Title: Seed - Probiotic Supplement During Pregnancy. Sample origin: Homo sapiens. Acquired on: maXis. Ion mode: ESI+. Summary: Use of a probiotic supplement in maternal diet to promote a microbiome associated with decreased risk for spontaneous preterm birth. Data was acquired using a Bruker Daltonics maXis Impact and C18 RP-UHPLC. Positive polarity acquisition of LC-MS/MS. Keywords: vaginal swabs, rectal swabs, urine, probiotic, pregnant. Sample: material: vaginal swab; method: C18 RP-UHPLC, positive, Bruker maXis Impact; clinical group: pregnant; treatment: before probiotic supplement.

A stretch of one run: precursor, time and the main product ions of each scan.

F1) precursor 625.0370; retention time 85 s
mass <- c(393.972, 455.988, 475.994, 477.992, 540.007, 558.017, 622.029, 623.032)
ab <- c(3, 2, 3, 5, 13, 4, 100, 18)

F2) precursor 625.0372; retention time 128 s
mass <- c(393.971, 455.987, 475.993, 477.991, 540.006, 558.017, 622.028, 623.032)
ab <- c(3, 2, 2, 4, 13, 4, 100, 19)

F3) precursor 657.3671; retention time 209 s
mass <- c(657.251, 657.367)
ab <- c(2, 100)

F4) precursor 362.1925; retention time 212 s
mass <- c(361.245, 362.244)
ab <- c(100, 69)

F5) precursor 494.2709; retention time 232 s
mass <- c(491.259, 494.271)
ab <- c(4, 100)

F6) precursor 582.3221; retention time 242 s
mass <- c(337.108, 558.017, 579.810, 582.323)
ab <- c(3, 4, 3, 100)

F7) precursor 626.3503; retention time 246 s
mass <- c(394.978, 476.994, 477.990, 478.994, 541.010, 559.020, 622.024, 623.032, 624.035, 626.348)
ab <- c(3, 3, 3, 4, 9, 3, 3, 100, 30, 11)

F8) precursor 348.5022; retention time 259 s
mass <- c(298.493, 333.201)
ab <- c(67, 100)

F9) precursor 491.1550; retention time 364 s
mass <- c(105.036, 149.062, 160.993, 179.004, 249.044, 267.056, 334.097, 371.080, 475.108, 476.112)
ab <- c(75, 100, 31, 17, 15, 13, 94, 29, 65, 19)

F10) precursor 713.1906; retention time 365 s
mass <- c(149.062, 249.046, 337.107, 338.110, 339.114, 371.084, 389.093, 399.076, 400.081, 417.085)
ab <- c(6, 5, 45, 15, 4, 11, 4, 100, 22, 18)

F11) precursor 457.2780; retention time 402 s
mass <- c(454.196, 457.278)
ab <- c(3, 100)

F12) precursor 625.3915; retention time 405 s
mass <- c(393.972, 455.987, 475.995, 477.990, 540.006, 541.011, 558.018, 622.029, 623.032, 625.390)
ab <- c(3, 2, 3, 5, 12, 3, 4, 100, 26, 4)

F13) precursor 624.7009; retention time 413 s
mass <- c(393.973, 455.989, 475.996, 477.990, 540.007, 558.018, 622.029, 623.031, 624.700)
ab <- c(3, 2, 3, 5, 13, 4, 100, 19, 10)

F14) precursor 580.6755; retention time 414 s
mass <- c(124.083, 133.088, 144.079, 177.112, 495.262, 578.364, 578.666, 578.860, 579.000, 580.672)
ab <- c(2, 4, 2, 2, 1, 3, 8, 3, 6, 100)

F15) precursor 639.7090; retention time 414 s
mass <- c(320.196, 338.211, 343.225, 595.353, 595.676, 596.020, 637.364, 637.702, 638.034, 639.709)
ab <- c(7, 6, 22, 16, 12, 7, 7, 9, 5, 100)

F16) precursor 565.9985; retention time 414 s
mass <- c(89.061, 133.087, 247.206, 271.154, 407.207, 495.253, 563.402, 563.991, 564.323, 565.997)
ab <- c(3, 4, 2, 2, 2, 2, 2, 12, 9, 100)

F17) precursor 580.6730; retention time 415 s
mass <- c(133.088, 166.092, 233.071, 407.203, 451.230, 578.364, 578.665, 578.870, 579.003, 580.671)
ab <- c(2, 2, 2, 2, 2, 4, 8, 2, 9, 100)

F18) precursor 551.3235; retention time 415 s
mass <- c(89.060, 121.065, 133.088, 247.207, 287.150, 407.212, 451.230, 549.315, 549.648, 551.320)
ab <- c(2, 2, 4, 2, 2, 2, 3, 14, 12, 100)

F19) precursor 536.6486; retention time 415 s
mass <- c(89.061, 133.089, 155.069, 233.071, 463.253, 534.337, 534.639, 534.838, 534.974, 536.645)
ab <- c(3, 5, 2, 2, 3, 7, 18, 6, 11, 100)

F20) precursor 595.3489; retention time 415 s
mass <- c(133.087, 247.205, 451.230, 551.321, 551.657, 551.976, 565.996, 593.345, 593.677, 595.350)
ab <- c(2, 2, 2, 3, 2, 2, 3, 5, 4, 100)

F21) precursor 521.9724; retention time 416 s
mass <- c(133.088, 177.114, 271.155, 339.290, 375.202, 419.229, 519.383, 519.964, 520.301, 521.970)
ab <- c(4, 5, 3, 4, 3, 3, 6, 20, 15, 100)

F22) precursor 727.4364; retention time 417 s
mass <- c(89.062, 102.069, 121.067, 124.083, 133.087, 177.113, 247.208, 291.233, 724.431, 727.435)
ab <- c(1, 1, 1, 1, 2, 1, 1, 1, 1, 100)

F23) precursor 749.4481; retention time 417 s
mass <- c(89.063, 133.087, 144.077, 177.111, 247.206, 291.233, 683.406, 746.435, 746.936, 749.447)
ab <- c(1, 2, 1, 1, 1, 1, 1, 2, 1, 100)

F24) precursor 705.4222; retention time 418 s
mass <- c(89.062, 133.088, 177.113, 247.206, 291.235, 702.413, 705.421)
ab <- c(1, 2, 1, 1, 1, 1, 100)

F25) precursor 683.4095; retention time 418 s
mass <- c(89.061, 121.066, 133.088, 165.093, 291.234, 640.352, 680.399, 680.901, 681.402, 683.407)
ab <- c(1, 1, 1, 1, 1, 1, 1, 1, 1, 100)

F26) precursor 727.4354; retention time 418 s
mass <- c(89.062, 133.087, 177.115, 247.207, 291.233, 661.390, 661.899, 724.427, 724.932, 727.434)
ab <- c(1, 1, 1, 1, 1, 2, 1, 1, 1, 100)

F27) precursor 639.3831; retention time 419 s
mass <- c(89.063, 121.067, 133.087, 177.115, 247.206, 576.311, 596.322, 636.380, 636.875, 639.382)
ab <- c(1, 1, 1, 1, 1, 1, 1, 1, 1, 100)

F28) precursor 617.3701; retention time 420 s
mass <- c(393.971, 415.971, 455.987, 475.996, 477.994, 540.006, 558.019, 614.358, 614.860, 617.369)
ab <- c(3, 2, 3, 2, 3, 13, 3, 1, 2, 100)

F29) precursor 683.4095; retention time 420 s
mass <- c(87.045, 89.062, 133.089, 146.097, 247.209, 617.372, 639.874, 680.408, 680.900, 683.407)
ab <- c(1, 1, 1, 1, 1, 2, 1, 1, 1, 100)

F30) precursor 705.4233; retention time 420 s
mass <- c(89.062, 155.102, 365.134, 595.847, 639.375, 661.906, 702.419, 702.923, 703.410, 705.421)
ab <- c(1, 1, 2, 1, 3, 2, 1, 1, 1, 100)

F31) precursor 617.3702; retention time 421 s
mass <- c(331.957, 393.973, 413.977, 415.971, 455.990, 475.996, 477.991, 540.006, 558.018, 617.369)
ab <- c(5, 9, 5, 6, 11, 11, 15, 44, 18, 100)

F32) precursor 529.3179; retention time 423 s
mass <- c(85.104, 133.088, 155.013, 341.307, 342.311, 527.335, 529.318)
ab <- c(2, 3, 5, 5, 4, 3, 100)

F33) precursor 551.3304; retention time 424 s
mass <- c(89.064, 133.087, 551.330)
ab <- c(3, 2, 100)

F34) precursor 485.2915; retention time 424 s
mass <- c(121.067, 200.108, 273.136, 310.311, 341.307, 342.309, 482.284, 482.779, 485.290)
ab <- c(4, 4, 5, 8, 17, 6, 4, 5, 100)

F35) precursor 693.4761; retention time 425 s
mass <- c(380.227, 661.391, 661.906, 690.418, 690.906, 693.476)
ab <- c(1, 2, 2, 1, 1, 100)

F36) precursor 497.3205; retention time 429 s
mass <- c(89.061, 102.070, 133.086, 433.197, 494.309, 494.811, 497.319)
ab <- c(3, 2, 2, 2, 7, 2, 100)

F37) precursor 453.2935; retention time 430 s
mass <- c(89.062, 450.288, 451.302, 453.293)
ab <- c(11, 6, 8, 100)

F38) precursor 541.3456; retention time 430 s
mass <- c(539.353, 539.657, 539.831, 541.346)
ab <- c(2, 2, 2, 100)

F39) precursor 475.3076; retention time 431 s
mass <- c(133.086, 472.806, 473.346, 475.306)
ab <- c(2, 2, 99, 100)

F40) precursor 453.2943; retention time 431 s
mass <- c(133.087, 218.104, 233.075, 385.188, 450.283, 451.285, 453.293)
ab <- c(4, 3, 2, 2, 7, 4, 100)

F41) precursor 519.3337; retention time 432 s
mass <- c(177.115, 184.072, 339.287, 455.132, 516.324, 516.824, 517.372, 519.333)
ab <- c(1, 2, 1, 1, 3, 2, 42, 100)

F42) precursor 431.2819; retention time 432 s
mass <- c(80.058, 89.059, 133.088, 428.773, 429.321, 431.280)
ab <- c(2, 2, 2, 3, 100, 50)

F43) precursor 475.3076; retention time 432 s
mass <- c(89.063, 472.295, 473.347, 475.307)
ab <- c(2, 3, 44, 100)

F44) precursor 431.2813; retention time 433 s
mass <- c(89.062, 133.089, 277.104, 428.772, 429.319, 431.281)
ab <- c(10, 3, 4, 4, 100, 75)

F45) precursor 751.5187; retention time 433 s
mass <- c(751.391, 751.518)
ab <- c(1, 100)

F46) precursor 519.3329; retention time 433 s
mass <- c(89.063, 184.074, 339.288, 516.630, 516.831, 517.374, 519.334)
ab <- c(2, 1, 2, 1, 2, 11, 100)

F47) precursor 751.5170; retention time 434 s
mass <- c(751.517)
ab <- c(100)

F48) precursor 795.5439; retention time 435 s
mass <- c(795.544)
ab <- c(100)

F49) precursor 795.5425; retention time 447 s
mass <- c(793.449, 795.542)
ab <- c(3, 100)

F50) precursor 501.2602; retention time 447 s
mass <- c(215.045, 343.128, 371.131, 389.133, 399.192, 401.212, 427.187, 445.198, 446.209, 501.259)
ab <- c(13, 5, 8, 8, 14, 10, 7, 33, 5, 100)

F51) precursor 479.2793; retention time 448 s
mass <- c(109.006, 137.001, 175.019, 191.011, 200.997, 219.007, 220.010, 275.068, 293.077, 477.321)
ab <- c(5, 48, 6, 22, 9, 100, 11, 6, 8, 17)

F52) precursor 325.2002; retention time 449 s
mass <- c(269.138, 325.200)
ab <- c(13, 100)

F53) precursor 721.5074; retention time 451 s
mass <- c(389.164, 445.234, 446.242, 721.507)
ab <- c(1, 3, 2, 100)

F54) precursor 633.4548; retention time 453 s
mass <- c(631.433, 633.456)
ab <- c(1, 100)

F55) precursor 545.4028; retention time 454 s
mass <- c(543.358, 545.403)
ab <- c(1, 100)

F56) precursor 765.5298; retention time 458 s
mass <- c(765.533)
ab <- c(100)

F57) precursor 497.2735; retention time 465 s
mass <- c(441.208, 497.274)
ab <- c(17, 100)

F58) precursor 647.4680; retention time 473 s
mass <- c(532.260, 644.014, 647.470)
ab <- c(4, 6, 100)

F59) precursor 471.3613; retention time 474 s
mass <- c(204.937, 453.336, 471.366)
ab <- c(7, 11, 100)

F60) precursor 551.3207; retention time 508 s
mass <- c(449.247, 450.262, 451.269, 477.243, 478.246, 549.304, 551.316)
ab <- c(12, 4, 6, 10, 5, 8, 100)

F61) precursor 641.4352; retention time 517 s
mass <- c(184.889, 216.927, 283.258, 305.157, 311.296, 639.411, 641.435)
ab <- c(8, 5, 8, 5, 5, 5, 100)

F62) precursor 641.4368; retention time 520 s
mass <- c(311.295, 312.303, 639.431, 641.438)
ab <- c(5, 5, 6, 100)

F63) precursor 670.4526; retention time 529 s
mass <- c(283.261, 311.300, 670.459)
ab <- c(6, 7, 100)

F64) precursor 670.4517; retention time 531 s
mass <- c(311.297, 670.457)
ab <- c(5, 100)

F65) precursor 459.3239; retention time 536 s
mass <- c(159.119, 459.325)
ab <- c(4, 100)

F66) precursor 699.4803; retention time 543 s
mass <- c(184.078, 313.202, 351.725, 371.243, 389.256, 401.243, 409.264, 496.343, 696.464, 699.476)
ab <- c(4, 4, 4, 3, 4, 3, 4, 4, 3, 100)

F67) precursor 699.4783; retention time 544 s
mass <- c(184.074, 184.892, 371.244, 409.269, 438.789, 467.305, 496.329, 496.835, 525.344, 699.477)
ab <- c(2, 2, 4, 6, 3, 2, 3, 2, 2, 100)

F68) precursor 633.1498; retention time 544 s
mass <- c(357.070, 484.018, 631.439, 633.152)
ab <- c(2, 2, 1, 100)

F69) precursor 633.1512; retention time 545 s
mass <- c(208.036, 225.063, 226.042, 286.008, 299.062, 301.066, 355.072, 356.074, 357.067, 633.151)
ab <- c(1, 1, 1, 1, 1, 1, 2, 1, 3, 100)

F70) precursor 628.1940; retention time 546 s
mass <- c(223.065, 224.063, 281.054, 285.014, 299.065, 355.071, 356.073, 357.068, 359.041, 371.104)
ab <- c(62, 30, 52, 40, 34, 100, 36, 27, 22, 29)

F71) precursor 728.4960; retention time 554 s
mass <- c(111.118, 184.075, 589.571, 590.569, 725.163, 725.490, 725.835, 726.166, 726.496, 728.498)
ab <- c(3, 14, 5, 4, 3, 9, 11, 5, 3, 100)

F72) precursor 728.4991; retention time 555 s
mass <- c(184.074, 268.824, 589.556, 590.559, 725.498, 725.826, 726.174, 726.506, 728.497)
ab <- c(10, 2, 4, 3, 9, 6, 5, 5, 100)

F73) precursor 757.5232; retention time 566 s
mass <- c(80.949, 184.075, 284.815, 757.520)
ab <- c(3, 22, 5, 100)

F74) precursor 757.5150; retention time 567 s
mass <- c(184.077, 284.813, 757.520)
ab <- c(13, 2, 100)

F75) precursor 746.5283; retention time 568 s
mass <- c(184.076, 331.209, 389.253, 503.331, 505.333, 506.332, 563.377, 603.533, 605.543, 621.421)
ab <- c(100, 8, 15, 6, 8, 7, 9, 12, 7, 15)

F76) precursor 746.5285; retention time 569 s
mass <- c(117.094, 175.139, 184.076, 331.211, 389.250, 447.295, 563.376, 603.533, 605.554, 737.506)
ab <- c(13, 9, 100, 9, 13, 34, 16, 9, 19, 10)

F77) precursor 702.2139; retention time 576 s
mass <- c(184.076, 223.067, 267.003, 281.053, 339.293, 341.017, 355.070, 356.071, 371.099, 563.539)
ab <- c(61, 53, 26, 23, 27, 31, 100, 32, 31, 27)

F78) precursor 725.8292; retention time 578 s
mass <- c(589.575, 685.427, 725.831)
ab <- c(2, 2, 100)

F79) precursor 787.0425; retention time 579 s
mass <- c(80.950, 184.076, 185.077, 342.773, 783.525, 783.872, 784.178, 784.567, 785.523, 787.041)
ab <- c(2, 33, 2, 2, 2, 3, 2, 2, 9, 100)

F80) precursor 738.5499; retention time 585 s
mass <- c(184.076, 553.863, 738.550)
ab <- c(1, 1, 100)

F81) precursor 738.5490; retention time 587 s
mass <- c(735.505, 738.550)
ab <- c(3, 100)

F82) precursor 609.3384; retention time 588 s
mass <- c(184.895, 283.268, 607.330, 609.342)
ab <- c(5, 7, 52, 100)

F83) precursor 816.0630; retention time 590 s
mass <- c(184.076, 278.257, 337.105, 634.577, 635.580, 636.576, 652.587, 814.552, 816.061)
ab <- c(6, 2, 2, 9, 6, 4, 5, 13, 100)

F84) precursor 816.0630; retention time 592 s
mass <- c(184.074, 261.230, 634.576, 635.583, 652.589, 653.591, 814.555, 816.061)
ab <- c(2, 2, 4, 3, 3, 1, 11, 100)

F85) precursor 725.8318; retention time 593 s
mass <- c(107.968, 190.906, 409.272, 438.794, 447.296, 621.419, 680.457, 685.420, 722.554, 725.830)
ab <- c(1, 1, 1, 1, 1, 1, 1, 1, 2, 100)

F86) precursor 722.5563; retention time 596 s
mass <- c(184.074, 351.228, 380.247, 409.270, 438.284, 438.792, 447.294, 496.332, 526.352, 722.555)
ab <- c(2, 2, 2, 2, 3, 1, 2, 2, 2, 100)

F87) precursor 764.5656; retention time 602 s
mass <- c(184.075, 190.904, 764.564)
ab <- c(16, 6, 100)

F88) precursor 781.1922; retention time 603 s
mass <- c(184.075, 281.050, 341.031, 355.075, 356.076, 357.071, 725.502, 725.825, 726.158, 781.187)
ab <- c(2, 2, 2, 3, 3, 3, 3, 3, 2, 100)

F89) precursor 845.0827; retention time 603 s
mass <- c(342.773, 841.920, 843.572, 845.083)
ab <- c(3, 2, 8, 100)

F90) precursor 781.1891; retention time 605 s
mass <- c(184.076, 281.054, 355.066, 356.069, 357.070, 371.101, 431.084, 725.822, 726.171, 781.189)
ab <- c(4, 3, 6, 3, 4, 2, 2, 4, 3, 100)

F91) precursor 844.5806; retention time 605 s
mass <- c(353.264, 841.907, 842.246, 844.581)
ab <- c(1, 1, 2, 100)

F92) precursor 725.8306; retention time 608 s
mass <- c(117.092, 175.136, 262.255, 263.260, 280.269, 546.522, 685.432, 686.441, 723.581, 725.828)
ab <- c(3, 3, 9, 2, 5, 2, 3, 2, 2, 100)

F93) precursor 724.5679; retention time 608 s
mass <- c(262.253, 724.571)
ab <- c(25, 100)

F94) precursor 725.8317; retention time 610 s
mass <- c(80.950, 284.817, 447.298, 685.423, 725.828)
ab <- c(3, 2, 2, 3, 100)

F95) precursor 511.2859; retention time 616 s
mass <- c(117.962, 121.958, 142.941, 144.938, 236.238, 264.271, 318.799, 364.789, 381.810, 408.790)
ab <- c(4, 4, 100, 6, 19, 25, 11, 5, 5, 9)

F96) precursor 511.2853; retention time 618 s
mass <- c(142.940, 236.240, 252.274, 264.271, 265.274, 318.795, 336.807, 363.792, 381.801, 408.789)
ab <- c(100, 11, 5, 29, 9, 7, 5, 5, 5, 6)

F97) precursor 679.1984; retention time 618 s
mass <- c(117.962, 142.940, 144.939, 264.848, 365.139, 366.140, 369.353, 511.283, 677.461)
ab <- c(6, 100, 6, 16, 14, 7, 6, 14, 4)

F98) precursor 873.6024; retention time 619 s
mass <- c(190.902, 225.052, 423.331, 873.603)
ab <- c(3, 2, 2, 100)

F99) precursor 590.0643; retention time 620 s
mass <- c(142.941, 511.282, 512.290, 590.065)
ab <- c(100, 6, 4, 35)

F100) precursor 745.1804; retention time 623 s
mass <- c(117.961, 158.989, 164.922, 184.078, 215.891, 256.915, 369.352, 419.219, 741.569, 745.177)
ab <- c(4, 3, 4, 11, 4, 3, 4, 4, 3, 100)

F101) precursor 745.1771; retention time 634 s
mass <- c(117.094, 184.074, 190.904, 578.483, 606.567, 701.462, 745.177)
ab <- c(2, 2, 2, 1, 2, 1, 100)

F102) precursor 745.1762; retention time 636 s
mass <- c(117.965, 174.073, 184.077, 249.054, 415.017, 467.308, 745.177)
ab <- c(2, 1, 2, 1, 1, 2, 100)

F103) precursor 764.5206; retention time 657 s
mass <- c(681.916, 764.525)
ab <- c(5, 100)

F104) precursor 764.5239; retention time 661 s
mass <- c(117.963, 764.520)
ab <- c(6, 100)

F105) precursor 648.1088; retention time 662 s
mass <- c(115.965, 117.963, 337.105, 648.104)
ab <- c(7, 7, 10, 100)

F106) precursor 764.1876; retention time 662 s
mass <- c(158.987, 764.190)
ab <- c(4, 100)

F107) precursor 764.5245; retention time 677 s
mass <- c(115.963, 467.312, 707.159, 759.836, 761.844, 764.523)
ab <- c(1, 1, 1, 1, 1, 100)

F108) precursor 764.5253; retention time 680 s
mass <- c(90.980, 117.093, 409.262, 561.349, 707.174, 762.522, 764.525)
ab <- c(1, 1, 1, 1, 1, 1, 100)

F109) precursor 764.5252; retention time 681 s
mass <- c(389.243, 409.272, 438.293, 583.389, 621.420, 726.733, 759.277, 764.526)
ab <- c(1, 1, 1, 1, 1, 1, 1, 100)

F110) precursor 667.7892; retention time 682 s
mass <- c(612.416, 665.957, 666.206, 667.789)
ab <- c(1, 2, 2, 100)

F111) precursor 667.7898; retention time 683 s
mass <- c(115.967, 129.990, 216.925, 665.950, 666.200, 667.789)
ab <- c(1, 1, 1, 1, 2, 100)

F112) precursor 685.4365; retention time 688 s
mass <- c(685.437)
ab <- c(100)

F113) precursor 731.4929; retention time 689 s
mass <- c(69.047, 158.966, 175.040, 495.285, 686.438, 687.443, 688.443, 689.463)
ab <- c(8, 5, 3, 5, 26, 100, 23, 4)

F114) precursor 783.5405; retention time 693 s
mass <- c(140.072, 158.966, 226.952, 764.185, 764.526, 764.860, 765.177, 781.195, 783.536)
ab <- c(5, 7, 10, 34, 25, 10, 7, 20, 100)

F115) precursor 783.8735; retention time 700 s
mass <- c(216.920, 226.954, 265.962, 615.495, 764.193, 781.190, 782.193, 783.871)
ab <- c(3, 4, 2, 2, 4, 4, 3, 100)

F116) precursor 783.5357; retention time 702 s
mass <- c(158.968, 226.952, 337.107, 687.130, 764.193, 781.182, 783.537)
ab <- c(2, 2, 4, 4, 4, 5, 100)

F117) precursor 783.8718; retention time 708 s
mass <- c(158.966, 218.924, 226.952, 380.250, 409.266, 781.186, 781.520, 782.194, 783.872)
ab <- c(1, 1, 2, 1, 2, 3, 1, 2, 100)

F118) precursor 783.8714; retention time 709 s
mass <- c(135.005, 158.967, 226.953, 265.961, 554.367, 764.522, 781.189, 782.195, 783.870)
ab <- c(2, 1, 4, 1, 1, 2, 1, 2, 100)
